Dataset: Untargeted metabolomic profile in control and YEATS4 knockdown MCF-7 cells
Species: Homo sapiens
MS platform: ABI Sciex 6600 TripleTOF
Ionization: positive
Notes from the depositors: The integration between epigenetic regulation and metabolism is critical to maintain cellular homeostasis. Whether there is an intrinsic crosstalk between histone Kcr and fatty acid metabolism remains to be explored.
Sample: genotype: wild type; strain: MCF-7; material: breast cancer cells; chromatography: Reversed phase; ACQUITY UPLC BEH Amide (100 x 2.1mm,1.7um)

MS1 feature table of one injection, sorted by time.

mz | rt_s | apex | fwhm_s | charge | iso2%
993.548 | 492 | 3.0e4 | 5 | 1 | -
621.220 | 492 | 2.4e4 | 5 | 2 | -
993.351 | 492 | 2.3e4 | 5 | 1 | -
827.793 | 492 | 2.0e4 | 5 | 1 | -
621.596 | 492 | 1.8e4 | 5 | - | -
130.090 | 495 | 3.5e4 | 13 | 1 | -
147.117 | 495 | 2.9e4 | 11 | 1 | -
84.083 | 495 | 2.0e4 | 10 | 1 | -
189.167 | 501 | 5.2e4 | 7 | 1 | -
399.161 | 505 | 3.1e4 | 62 | - | -
246.192 | 510 | 1.7e5 | 5 | 1 | 1
144.107 | 511 | 2.0e4 | 6 | - | -
161.133 | 511 | 2.0e4 | 7 | 1 | -
357.264 | 514 | 4.9e4 | 6 | 1 | 3
243.167 | 516 | 5.4e4 | 5 | 2 | -
369.265 | 520 | 7.3e4 | 8 | 1 | -
175.125 | 530 | 1.7e5 | 85 | - | -
110.075 | 536 | 1.0e5 | 72 | 1 | -
156.083 | 571 | 1.5e5 | 72 | 1 | -
338.356 | 600 | 1.8e4 | 18 | 1 | 3
